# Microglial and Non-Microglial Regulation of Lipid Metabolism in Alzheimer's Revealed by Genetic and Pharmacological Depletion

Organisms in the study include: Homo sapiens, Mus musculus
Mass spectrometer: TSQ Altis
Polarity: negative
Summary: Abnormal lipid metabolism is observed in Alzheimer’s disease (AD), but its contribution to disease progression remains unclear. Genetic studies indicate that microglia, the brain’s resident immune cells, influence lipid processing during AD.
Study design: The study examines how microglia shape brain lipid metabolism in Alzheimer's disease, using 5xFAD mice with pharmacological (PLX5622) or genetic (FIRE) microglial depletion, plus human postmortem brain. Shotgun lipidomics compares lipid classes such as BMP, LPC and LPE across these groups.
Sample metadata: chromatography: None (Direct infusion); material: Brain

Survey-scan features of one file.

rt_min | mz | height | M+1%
0.80 | 992.8 | 7.8e4 | -
0.80 | 741.5 | 7.7e4 | -
0.80 | 703.4 | 7.0e4 | -
0.80 | 622.5 | 6.9e4 | -
0.80 | 950.0 | 6.2e4 | -
0.82 | 856.4 | 8.7e4 | -
0.82 | 901.6 | 8.6e4 | -
0.82 | 670.4 | 8.6e4 | -
0.82 | 951.5 | 8.2e4 | -
0.82 | 810.8 | 8.2e4 | -
0.82 | 989.2 | 7.6e4 | -
0.82 | 941.9 | 7.6e4 | -
0.82 | 715.0 | 7.5e4 | -
0.83 | 820.6 | 1.4e5 | -
0.83 | 807.1 | 1.2e5 | -
0.83 | 757.0 | 8.9e4 | -
0.83 | 653.9 | 8.4e4 | -
0.83 | 897.3 | 8.1e4 | -
0.83 | 917.7 | 7.6e4 | -
0.83 | 996.0 | 6.7e4 | -
0.83 | 956.6 | 5.3e4 | -
0.84 | 730.2 | 1.3e5 | -
0.84 | 828.9 | 9.5e4 | -
0.84 | 803.0 | 8.1e4 | -
0.84 | 648.4 | 7.7e4 | -
0.84 | 977.6 | 6.7e4 | -
0.84 | 875.0 | 6.7e4 | -
0.84 | 947.9 | 5.9e4 | -
0.84 | 985.1 | 5.1e4 | -
0.86 | 886.6 | 1.5e5 | -
0.86 | 744.2 | 1.0e5 | -
0.86 | 798.0 | 1.0e5 | -
0.86 | 884.7 | 9.3e4 | -
0.86 | 799.0 | 8.3e4 | -
0.86 | 843.2 | 8.0e4 | -
0.86 | 665.4 | 7.7e4 | -
0.86 | 945.9 | 7.6e4 | -
0.86 | 990.1 | 6.6e4 | -
0.87 | 645.0 | 1.1e5 | -
0.87 | 914.3 | 1.1e5 | -
0.87 | 651.1 | 1.0e5 | -
0.87 | 999.4 | 6.0e4 | -
0.88 | 806.2 | 1.1e5 | -
0.88 | 613.3 | 8.3e4 | -
0.88 | 692.5 | 8.2e4 | -
0.88 | 936.3 | 6.0e4 | -
0.90 | 751.3 | 1.3e5 | -
0.90 | 818.9 | 8.9e4 | -
0.90 | 626.2 | 8.7e4 | -
0.90 | 640.7 | 8.2e4 | -
0.90 | 994.5 | 5.3e4 | -
0.91 | 893.7 | 8.3e4 | -
0.92 | 786.5 | 1.5e5 | -
0.92 | 913.9 | 8.1e4 | -
0.92 | 827.7 | 7.8e4 | -
0.92 | 866.0 | 7.7e4 | -
0.92 | 888.2 | 7.5e4 | -
0.92 | 630.0 | 6.5e4 | -
0.92 | 976.7 | 6.3e4 | -
0.92 | 904.2 | 6.2e4 | -
0.94 | 849.5 | 1.0e5 | -
0.94 | 869.2 | 8.2e4 | -
0.94 | 802.1 | 7.5e4 | -
0.95 | 894.6 | 8.6e4 | -
0.95 | 933.5 | 6.4e4 | -
0.96 | 780.5 | 1.3e5 | -
